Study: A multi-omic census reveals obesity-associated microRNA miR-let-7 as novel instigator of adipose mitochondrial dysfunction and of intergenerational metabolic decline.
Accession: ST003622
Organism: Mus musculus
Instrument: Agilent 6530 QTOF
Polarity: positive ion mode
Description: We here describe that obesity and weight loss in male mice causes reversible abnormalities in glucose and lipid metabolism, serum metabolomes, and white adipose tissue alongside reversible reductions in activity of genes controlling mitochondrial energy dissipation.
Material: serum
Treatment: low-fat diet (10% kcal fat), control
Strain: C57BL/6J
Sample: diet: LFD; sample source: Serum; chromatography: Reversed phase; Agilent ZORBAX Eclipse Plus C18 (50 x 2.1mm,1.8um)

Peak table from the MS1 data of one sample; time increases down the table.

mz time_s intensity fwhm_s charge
182.080 230 1.0e3 3 -
694.140 230 6.8e2 20 -
136.052 230 1.7e3 4 -
195.994 230 1.2e3 18 1
194.119 231 1.3e3 4 -
139.963 231 9.8e2 12 -
183.985 231 7.8e2 8 -
224.131 231 7.2e2 3 -
368.096 231 2.9e3 2 -
199.143 231 2.1e3 9 -
302.123 231 7.2e2 2 -
229.156 231 7.6e2 3 -
376.156 231 7.3e2 2 -
254.137 232 4.1e3 2 -
456.749 232 7.9e2 2 -
109.077 232 6.9e2 13 -
173.079 232 2.6e3 2 -
85.028 233 9.2e2 3 -
157.084 233 2.8e3 2 -
154.967 233 1.5e3 10 -
495.158 233 2.9e3 2 -
199.145 233 2.5e3 6 -
147.076 233 7.1e2 2 -
142.960 234 8.4e2 9 -
196.056 234 7.9e2 3 -
159.966 234 7.8e2 5 -
61.038 234 6.8e2 11 -
247.116 234 1.3e3 6 -
305.122 234 9.9e2 2 -
146.074 234 7.2e2 2 -
146.118 234 4.1e3 2 -
136.051 234 2.5e3 4 -
1041.425 234 7.0e2 2 -
461.086 235 2.1e3 2 -
172.957 235 1.1e3 18 -
253.064 235 7.8e2 2 -
363.139 235 7.6e2 2 -
316.137 235 3.8e3 2 -
400.256 235 1.8e3 2 -
223.987 235 1.2e3 8 -
330.083 235 1.7e3 2 -
384.222 236 2.7e3 2 -
406.204 236 2.2e3 2 -
229.154 236 1.6e3 3 -
147.073 236 7.2e2 3 -
694.137 236 7.0e2 3 -
235.118 236 2.7e3 1 -
270.156 236 2.5e3 2 -
231.168 236 2.0e3 2 -
250.110 236 1.9e3 1 -
142.963 236 9.9e2 3 -
288.192 236 2.7e3 2 -
253.126 236 2.1e3 3 -
389.135 236 1.5e3 3 -
156.041 236 1.0e3 4 -
194.119 236 7.5e2 2 -
421.148 237 3.5e3 2 -
304.175 237 3.2e3 1 -
318.154 237 2.7e3 2 -
443.130 237 1.5e3 1 -
165.112 237 1.4e3 2 -
184.985 237 8.5e2 7 -
131.929 237 7.1e2 6 -
349.138 237 1.5e3 3 -
102.128 237 1.1e3 9 -
377.141 237 8.4e2 2 -
89.060 238 2.2e3 2 -
139.053 238 1.8e3 2 -
621.321 238 9.8e2 2 -
993.506 238 9.3e2 3 -
733.090 238 8.9e2 2 -
732.947 238 8.4e2 2 -
709.934 238 3.0e3 2 -
323.104 238 2.5e3 2 -
827.922 238 2.4e3 2 3
177.112 238 1.8e3 3 -
710.356 238 1.6e3 2 -
621.444 238 1.1e3 2 -
710.507 238 9.7e2 2 -
621.201 238 8.6e2 2 -
151.095 238 7.7e2 2 -
710.077 238 3.6e3 2 -
321.151 238 3.1e3 3 -
709.791 238 2.8e3 2 -
710.221 238 2.7e3 3 -
284.205 238 1.7e3 2 -
407.176 238 1.6e3 3 -
206.047 238 1.4e3 1 -
709.657 238 9.6e2 2 -
993.704 238 9.5e2 3 -
348.071 238 9.2e2 2 -
151.038 238 8.6e2 7 -
855.260 238 7.9e2 2 -
439.102 238 7.1e2 2 -
223.116 239 3.1e3 2 -
129.055 239 1.9e3 2 -
111.045 239 1.4e3 3 -
98.983 239 1.2e3 5 -
539.184 239 1.1e3 2 -
217.034 239 9.5e2 1 -
413.140 239 2.7e3 2 -
279.687 239 7.0e2 2 -
585.795 239 2.6e3 2 -
235.119 239 2.0e3 1 -
316.195 239 1.5e3 4 -
786.164 240 1.8e3 3 1
313.064 240 1.4e3 2 -
160.091 240 3.4e3 2 -
528.255 240 2.1e3 2 -
447.140 240 1.3e3 2 -
635.244 240 1.1e3 1 1
463.107 240 4.0e3 2 -
740.359 240 3.4e3 2 2
651.221 240 2.3e3 1 -
637.240 240 1.9e3 1 -
140.067 240 1.7e3 2 -
444.249 240 1.6e3 2 -
116.061 240 1.4e3 1 -
842.329 240 1.3e3 1 -
505.117 240 1.2e3 2 -
77.039 240 1.1e3 2 -
150.525 240 1.0e3 2 -
263.077 240 9.5e2 3 -
300.039 240 7.9e2 2 -
249.062 240 7.7e2 1 -
740.354 241 4.0e3 2 2
305.024 241 3.3e3 2 -
493.907 241 3.0e3 2 3
655.285 241 1.3e3 1 -
415.044 241 8.2e2 1 -
1006.889 241 7.3e2 2 -
461.243 241 2.6e3 2 -
921.469 241 2.6e3 1 1
573.314 241 1.4e3 2 -
1013.449 241 1.4e3 1 2
917.894 242 3.9e3 2 2
449.964 242 3.4e3 2 2
925.380 242 1.9e3 2 -
661.326 242 1.8e3 2 1
428.249 242 1.0e3 2 -
616.251 242 6.9e2 3 -
606.942 242 4.1e3 2 3
455.955 242 3.1e3 2 -
612.269 242 3.1e3 2 3
459.703 242 2.0e3 2 -
463.197 242 1.3e3 3 -
593.616 242 1.3e3 2 -
574.301 242 1.1e3 2 -
60.046 242 6.9e2 4 -
459.450 242 2.4e3 3 2
844.313 242 2.0e3 2 1
445.251 242 1.5e3 3 1
920.900 242 1.4e3 2 -
456.451 242 1.4e3 2 -
866.299 242 1.1e3 1 -
924.880 242 9.7e2 2 -
928.892 242 9.1e2 3 2
619.941 242 8.3e2 2 -
175.117 242 7.3e2 2 -
450.718 242 6.8e2 2 -
456.203 243 2.4e3 2 -
230.059 243 1.8e3 3 -
936.871 243 1.2e3 3 2
349.151 243 1.1e3 3 -
488.161 243 9.2e2 3 -
202.066 243 1.3e3 2 -
847.366 243 1.2e3 2 -
509.140 243 9.4e2 2 -
561.227 243 8.2e2 1 -
407.170 243 7.6e2 4 -
100.156 244 1.1e3 6 -
859.387 244 1.0e3 2 2
68.994 244 8.4e2 3 -
423.195 244 8.4e2 2 -
136.055 244 8.0e2 3 -
613.268 244 7.8e2 2 -
406.152 244 7.4e2 2 -
212.091 244 7.2e2 3 -
341.043 244 4.2e3 2 -
421.171 244 3.2e3 2 -
114.071 244 2.7e3 5 -
385.218 244 1.9e3 2 -
363.026 244 1.8e3 1 -
190.104 244 1.6e3 3 -
184.985 244 8.1e2 3 -
195.994 244 7.5e2 12 -
419.319 244 7.5e2 4 -
687.414 244 3.2e3 2 1
416.215 244 2.5e3 1 -
101.079 244 1.9e3 4 -
611.191 245 3.2e3 2 -
143.105 245 2.9e3 4 -
183.098 245 1.4e3 3 -
732.389 245 1.1e3 1 -
601.872 245 9.8e2 2 -
154.970 245 8.7e2 3 -
125.094 245 8.0e2 2 -
610.849 245 8.0e2 3 -
916.285 245 2.9e3 2 2
908.295 245 2.0e3 2 2
